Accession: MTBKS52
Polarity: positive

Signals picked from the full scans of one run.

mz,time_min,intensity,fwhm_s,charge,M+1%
100.513,6.80,1.4e1,9,-,-
285.177,6.82,2.2e1,4,-,-
110.021,6.83,2.0e1,17,-,-
201.016,6.84,2.6e1,4,-,-
185.986,6.84,1.5e1,4,-,-
877.247,6.84,1.3e1,3,-,-
130.971,6.85,3.8e1,46,-,-
139.997,6.85,9.1e0,4,-,-
599.173,6.88,2.5e1,5,-,-
102.095,6.89,2.1e1,17,-,-
143.967,6.89,1.7e1,5,-,-
803.241,6.89,9.1e0,4,-,-
128.956,6.92,4.2e1,21,-,-
600.322,6.96,3.7e1,4,-,-
791.235,6.96,1.1e1,7,-,-
557.168,6.98,5.6e1,7,-,-
315.233,6.98,1.4e1,7,-,-
158.010,6.98,1.2e1,4,-,-
497.148,6.99,5.9e1,5,-,-
113.969,6.99,5.8e1,31,-,-
110.024,6.99,1.6e1,9,-,-
145.932,7.00,1.2e1,5,-,-
156.969,7.00,9.1e0,7,-,-
839.250,7.02,2.8e1,3,-,-
143.963,7.03,1.1e1,5,-,-
479.140,7.03,1.0e1,4,-,-
115.967,7.04,1.3e1,3,-,-
877.260,7.04,1.0e1,4,-,-
155.004,7.04,2.7e1,3,-,-
112.019,7.05,2.8e1,25,-,-
330.079,7.06,4.2e1,6,-,-
102.097,7.08,1.9e1,5,-,-
100.510,7.09,1.5e1,3,-,-
111.985,7.09,1.2e1,8,-,-
158.007,7.10,1.1e1,4,-,-
475.341,7.11,1.9e1,6,-,-
235.174,7.12,5.9e1,5,-,-
712.218,7.12,5.4e1,3,-,-
167.148,7.12,3.8e1,5,-,-
171.111,7.12,2.4e1,5,-,-
621.439,7.13,5.4e1,3,-,-
107.090,7.13,2.2e1,3,-,-
125.101,7.13,1.8e1,2,-,-
347.262,7.13,1.6e1,5,-,-
1039.595,7.13,1.6e1,2,-,-
121.103,7.13,1.3e1,4,-,-
312.233,7.13,1.3e1,4,-,-
236.174,7.13,1.2e1,5,-,-
247.208,7.13,1.1e1,4,-,-
111.083,7.13,1.1e1,4,-,-
159.120,7.14,5.3e1,5,-,-
307.094,7.14,4.5e1,7,-,-
135.120,7.14,4.0e1,4,-,-
695.394,7.14,2.6e1,4,-,-
362.150,7.14,1.4e1,3,-,-
211.133,7.14,9.6e0,7,-,-
179.155,7.15,9.1e0,5,-,-
557.165,7.16,5.0e1,6,-,-
130.973,7.16,1.9e1,3,-,-
374.292,7.17,4.2e1,5,-,-
497.152,7.18,4.5e1,5,-,-
716.371,7.18,2.5e1,2,-,-
675.251,7.18,1.4e1,5,-,-
133.102,7.19,1.7e1,4,-,-
676.238,7.19,1.4e1,4,-,-
715.380,7.20,4.6e1,4,-,-
295.226,7.20,1.1e1,5,-,-
100.512,7.20,1.1e1,7,-,-
385.161,7.20,5.1e1,3,-,-
360.284,7.20,4.2e1,4,-,-
661.283,7.20,3.7e1,6,-,-
102.092,7.21,1.7e1,11,-,-
111.520,7.21,1.0e1,4,-,-
659.140,7.25,2.7e1,3,-,-
201.014,7.28,2.2e1,8,-,-
185.989,7.28,1.8e1,8,-,-
100.509,7.28,1.5e1,14,-,-
184.990,7.31,9.1e0,5,-,-
128.954,7.32,4.9e1,17,-,-
186.966,7.35,2.5e1,4,-,-
110.022,7.36,2.1e1,13,-,-
115.968,7.37,1.4e1,18,-,-
130.972,7.40,3.4e1,13,-,-
155.002,7.40,3.1e1,4,-,-
111.989,7.41,2.2e1,6,-,-
293.207,7.41,9.1e0,6,-,-
599.191,7.42,1.2e1,3,-,-
186.967,7.42,3.4e1,4,-,-
113.969,7.44,6.1e1,26,-,-
102.094,7.44,2.3e1,11,-,-
241.893,7.45,1.3e1,4,-,-
139.990,7.46,1.7e1,3,-,-
201.009,7.47,2.3e1,4,-,-
285.068,7.48,3.0e1,5,-,-
169.979,7.48,9.1e0,10,-,-
396.233,7.48,1.0e1,4,-,-
166.138,7.49,1.7e1,3,-,-
193.126,7.50,1.4e1,5,-,-
100.513,7.51,1.2e1,10,-,-
158.966,7.53,4.6e1,5,-,-
367.159,7.53,3.3e1,3,-,-
724.418,7.53,1.1e1,4,-,-
607.465,7.54,6.1e1,3,-,-
712.409,7.54,5.8e1,4,-,-
348.281,7.54,5.5e1,9,-,-
135.119,7.54,4.5e1,2,-,-
1098.563,7.54,4.1e1,5,-,-
1045.633,7.54,3.5e1,4,-,-
699.437,7.54,3.2e1,4,-,-
686.452,7.54,2.6e1,4,-,-
1047.657,7.54,2.0e1,3,1,45
125.103,7.54,1.4e1,4,-,-
160.127,7.54,1.4e1,3,-,-
725.396,7.54,1.4e1,3,-,-
123.121,7.54,1.3e1,4,-,-
111.084,7.54,1.2e1,3,-,-
1111.564,7.54,1.0e1,2,-,-
131.091,7.54,9.1e0,6,-,-
481.323,7.55,4.3e1,4,-,-
1100.568,7.55,3.2e1,4,1,52
308.095,7.55,3.0e1,5,-,-
301.258,7.55,2.8e1,4,-,-
388.167,7.55,1.9e1,3,-,-
819.285,7.55,1.1e1,3,-,-
389.167,7.56,2.2e1,5,-,-
1102.548,7.56,1.6e1,5,-,-
125.096,7.56,1.4e1,5,-,-
109.105,7.56,1.0e1,4,-,-
613.310,7.57,5.0e1,7,-,-
768.309,7.57,1.2e1,6,-,-
615.307,7.58,3.2e1,5,-,-
167.146,7.58,2.8e1,4,-,-
211.133,7.58,2.3e1,6,-,-
593.284,7.58,9.1e0,3,-,-
736.389,7.59,1.1e1,5,-,-
367.153,7.60,2.0e1,4,-,-
111.024,7.61,5.9e1,7,-,-
213.153,7.62,5.5e1,7,-,-
196.144,7.62,3.8e1,2,-,-
267.078,7.62,3.8e1,4,-,-
389.168,7.62,2.4e1,4,-,-
713.400,7.62,1.7e1,3,-,-
719.417,7.63,5.4e1,5,-,-
362.300,7.63,3.5e1,5,-,-
155.000,7.63,1.8e1,3,-,-
426.178,7.64,1.8e1,5,-,-
480.243,7.64,4.4e1,3,-,-
137.135,7.64,3.6e1,8,-,-
596.321,7.64,2.6e1,5,-,-
496.218,7.64,1.9e1,3,-,-
712.395,7.64,1.7e1,4,-,-
866.370,7.64,1.6e1,5,-,-
600.323,7.65,5.8e1,5,-,-
133.106,7.65,5.3e1,7,-,-
369.215,7.65,3.0e1,4,-,-
484.248,7.65,2.5e1,6,-,-
467.277,7.65,2.1e1,4,-,-
409.305,7.65,1.4e1,3,-,-
723.418,7.65,1.0e1,3,-,-
135.120,7.66,5.0e1,4,-,-
453.287,7.66,2.9e1,4,-,-
376.315,7.66,2.8e1,4,-,-
685.454,7.66,1.7e1,4,-,-
119.088,7.67,4.9e1,5,-,-
107.088,7.67,1.8e1,12,-,-
385.174,7.68,5.1e1,3,-,-
1462.120,7.71,1.3e1,5,-,-
113.966,7.72,4.2e1,14,-,-
100.514,7.72,2.0e1,4,-,-
102.095,7.72,1.7e1,9,-,-
271.089,7.73,4.5e1,4,-,-
119.090,7.73,2.5e1,7,-,-
280.100,7.73,2.0e1,7,-,-
169.982,7.73,1.3e1,7,-,-
111.518,7.73,1.0e1,5,-,-
158.966,7.74,6.0e1,5,-,-
113.970,7.74,4.6e1,6,-,-
236.075,7.74,1.0e1,8,-,-
186.961,7.75,2.9e1,11,-,-
121.110,7.76,1.5e1,3,-,-
143.964,7.77,1.3e1,8,-,-
115.970,7.79,1.4e1,9,-,-
142.962,7.80,1.1e1,5,-,-
111.983,7.84,2.1e1,4,-,-
184.989,7.84,9.3e0,3,-,-
128.956,7.85,4.6e1,10,-,-
682.278,7.85,3.9e1,4,1,36
680.271,7.85,3.6e1,4,-,-
158.001,7.85,1.3e1,6,-,-
159.968,7.85,1.1e1,4,-,-
505.289,7.86,5.5e1,5,-,-
319.267,7.86,1.2e1,5,-,-
258.239,7.87,2.3e1,4,-,-
603.373,7.87,2.3e1,4,-,-
112.962,7.87,1.3e1,13,-,-
637.242,7.88,1.7e1,3,-,-
620.235,7.88,1.5e1,4,-,-
642.269,7.88,1.0e1,6,-,-
513.297,7.89,4.3e1,5,1,29
130.969,7.89,3.9e1,10,-,-
679.270,7.89,2.7e1,7,-,-
608.308,7.89,2.7e1,3,-,-
312.123,7.89,1.7e1,4,-,-
584.304,7.89,1.2e1,5,-,-
513.287,7.90,3.8e1,5,-,-
640.245,7.90,3.1e1,6,-,-
182.987,7.90,2.4e1,4,-,-
102.093,7.90,1.9e1,12,-,-
1222.544,7.90,1.5e1,6,1,93
548.298,7.91,2.3e1,4,-,-
511.275,7.92,2.2e1,4,-,-
111.985,7.92,1.7e1,10,-,-
445.305,7.92,1.0e1,3,-,-
143.966,7.92,9.1e0,6,-,-
641.241,7.92,2.4e1,5,-,-
521.270,7.92,9.1e0,4,-,-
485.291,7.93,3.6e1,6,-,-
273.232,7.93,1.8e1,9,-,-
605.292,7.94,1.4e1,4,-,-
127.044,7.94,9.1e0,7,-,-
155.003,7.95,2.7e1,10,-,-
201.013,7.95,2.4e1,7,-,-
139.997,7.97,1.4e1,5,-,-
117.963,7.98,1.5e1,5,-,-
111.522,7.99,1.1e1,7,-,-
568.321,8.00,5.1e1,4,-,-
679.260,8.00,2.5e1,7,-,-
583.320,8.00,1.0e1,3,-,-
623.293,8.00,9.1e0,6,-,-
112.019,8.01,3.6e1,24,-,-
557.171,8.01,2.7e1,4,-,-
485.285,8.01,1.7e1,5,-,-
551.316,8.02,2.3e1,2,-,-
603.352,8.02,1.6e1,10,-,-
231.045,8.02,9.1e0,5,-,-
130.972,8.03,3.6e1,5,-,-
569.326,8.03,1.5e1,5,-,-
302.256,8.04,1.5e1,3,-,-
682.296,8.05,1.1e1,3,-,-
638.237,8.06,6.0e1,4,-,-
149.029,8.08,2.3e1,4,-,-
169.982,8.10,1.1e1,3,-,-
201.013,8.11,2.9e1,5,-,-
186.964,8.12,3.0e1,9,-,-
158.004,8.13,1.7e1,2,-,-
557.172,8.14,2.0e1,4,-,-
102.094,8.14,1.7e1,16,-,-
128.956,8.15,4.2e1,13,-,-
257.229,8.15,9.1e0,3,-,-
154.999,8.16,2.9e1,5,-,-
149.027,8.16,9.8e0,5,-,-
112.017,8.19,3.6e1,4,-,-
185.992,8.19,1.3e1,3,-,-
169.979,8.19,1.1e1,7,-,-
201.012,8.21,2.8e1,8,-,-
228.199,8.22,1.9e1,3,-,-
169.987,8.23,1.3e1,5,-,-
100.510,8.23,1.2e1,3,-,-
241.894,8.23,1.1e1,5,-,-
110.021,8.25,3.2e1,32,-,-
102.097,8.26,2.1e1,3,-,-
100.514,8.28,1.2e1,3,-,-
184.990,8.29,1.5e1,6,-,-
158.003,8.29,9.1e0,5,-,-
182.986,8.30,2.8e1,17,-,-
113.017,8.30,1.2e1,3,-,-
117.965,8.30,1.0e1,4,-,-
186.965,8.32,3.2e1,6,-,-
185.985,8.32,1.0e1,4,-,-
128.954,8.34,4.0e1,14,-,-
111.523,8.34,9.1e0,8,-,-
100.511,8.35,1.5e1,6,-,-
241.896,8.35,1.4e1,5,-,-
171.995,8.35,1.2e1,4,-,-
548.292,8.35,1.2e1,3,-,-
115.970,8.35,1.7e1,4,-,-
497.323,8.41,1.8e1,2,-,-
182.990,8.42,3.3e1,10,-,-
142.972,8.43,1.2e1,3,-,-
128.956,8.50,3.1e1,8,-,-
155.002,8.52,3.5e1,7,-,-
110.021,8.52,2.9e1,21,-,-
115.970,8.53,1.9e1,9,-,-
387.183,8.54,1.1e1,4,-,-
158.008,8.57,1.0e1,6,-,-
128.953,8.57,3.0e1,4,-,-
265.118,8.59,2.0e1,7,-,-
111.985,8.63,2.1e1,18,-,-
169.983,8.63,1.7e1,6,-,-
171.998,8.63,1.4e1,2,-,-
113.060,8.63,9.1e0,3,-,-
201.011,8.63,2.2e1,2,-,-
143.960,8.63,1.6e1,5,-,-
115.971,8.66,1.5e1,4,1,13
112.963,8.66,9.1e0,3,-,-
111.523,8.67,1.5e1,14,-,-
130.970,8.68,4.3e1,42,-,-
102.096,8.68,1.8e1,3,-,-
186.966,8.69,2.7e1,3,-,-
158.009,8.69,9.1e0,3,-,-
241.896,8.72,1.1e1,4,-,-
115.968,8.73,2.1e1,5,-,-
100.511,8.74,2.7e1,12,-,-
139.990,8.74,2.2e1,8,-,-
186.959,8.74,2.8e1,9,-,-
184.986,8.74,1.9e1,2,-,-
112.958,8.74,9.1e0,5,-,-
130.016,8.75,9.1e0,4,-,-
111.523,8.77,1.3e1,2,-,-
102.094,8.78,1.8e1,8,-,-
117.960,8.79,1.0e1,7,-,-
172.004,8.81,1.1e1,5,-,-
417.256,8.82,1.1e1,5,-,-
158.012,8.83,1.0e1,5,-,-
182.985,8.84,2.7e1,4,-,-
186.961,8.85,3.5e1,3,-,-
110.021,8.86,2.3e1,8,-,-
111.985,8.86,2.2e1,3,-,-
185.989,8.88,1.1e1,4,-,-
142.967,8.88,1.0e1,6,-,-
169.980,8.91,1.5e1,6,-,-
241.898,8.91,1.1e1,5,-,-
111.990,8.92,1.9e1,5,-,-
143.963,8.93,1.3e1,7,-,-
128.955,8.95,4.1e1,19,-,-
241.893,8.95,1.7e1,5,-,-
130.974,8.96,3.1e1,5,-,-
184.996,8.96,1.3e1,7,-,-
185.986,8.96,1.1e1,4,-,-
121.068,8.99,6.1e1,16,-,-
795.345,8.99,3.5e1,3,-,-
487.113,8.99,2.5e1,4,-,-
111.524,8.99,1.6e1,8,-,-
389.199,9.01,4.7e1,9,-,-
281.106,9.01,3.5e1,5,-,-
425.152,9.01,3.4e1,4,-,-
488.271,9.01,2.6e1,6,-,-
491.118,9.01,9.1e0,7,-,-
111.985,9.01,1.3e1,5,-,-
446.249,9.01,1.0e1,7,-,-
419.236,9.02,4.7e1,13,-,-
405.220,9.02,3.6e1,4,-,-
440.094,9.02,1.1e1,3,-,-
796.345,9.03,1.9e1,4,-,-
275.208,9.03,1.5e1,6,-,-
410.170,9.04,2.8e1,5,-,-
201.012,9.05,2.6e1,6,-,-
235.013,9.05,1.1e1,4,-,-
486.103,9.06,4.1e1,8,-,-
795.339,9.06,2.9e1,4,-,-
184.982,9.06,1.3e1,6,-,-
147.070,9.06,1.1e1,3,-,-
460.273,9.06,9.1e0,5,-,-
115.970,9.07,1.6e1,9,-,-
158.004,9.07,1.2e1,6,-,-
185.997,9.08,1.1e1,6,-,-
182.984,9.09,3.1e1,5,-,-
186.960,9.09,2.4e1,6,-,-
112.519,9.09,1.1e1,7,-,-
158.009,9.09,1.0e1,4,-,-
405.212,9.10,2.3e1,3,-,-
369.176,9.12,2.1e1,4,-,-
119.048,9.12,1.0e1,4,-,-
795.355,9.12,2.1e1,6,-,-
337.286,9.12,9.1e0,4,-,-
489.109,9.13,1.0e1,6,-,-
433.252,9.14,5.5e1,3,-,-
139.991,9.15,2.2e1,5,-,-
102.095,9.15,2.0e1,20,-,-
147.073,9.15,1.2e1,6,-,-
466.220,9.17,3.9e1,4,-,-
186.965,9.17,2.9e1,4,-,-
791.379,9.18,1.6e1,4,-,-
184.994,9.18,1.1e1,4,-,-
158.012,9.23,1.3e1,5,-,-
433.246,9.23,5.0e1,8,-,-
130.972,9.23,3.1e1,11,-,-
466.229,9.24,4.4e1,6,-,-
112.522,9.25,1.0e1,6,-,-
267.126,9.26,3.5e1,7,-,-
275.216,9.26,1.1e1,7,-,-
113.018,9.28,1.1e1,4,-,-
184.989,9.29,1.7e1,4,-,-
182.984,9.31,2.7e1,4,-,-
143.961,9.34,1.8e1,3,-,-
111.528,9.35,1.3e1,3,-,-
115.968,9.36,1.6e1,18,-,-
201.012,9.40,2.5e1,3,-,-
117.968,9.41,9.1e0,3,-,-
275.210,9.43,1.7e1,7,-,-
293.223,9.44,9.1e0,4,-,-
110.022,9.45,3.1e1,37,-,-
111.524,9.45,1.5e1,7,-,-
139.991,9.45,1.9e1,8,-,-
241.892,9.46,1.5e1,8,-,-
128.956,9.47,4.8e1,36,-,-
115.966,9.47,2.0e1,3,-,-
102.092,9.47,1.6e1,6,-,-
112.021,9.49,4.2e1,3,-,-
117.961,9.49,1.0e1,8,-,-
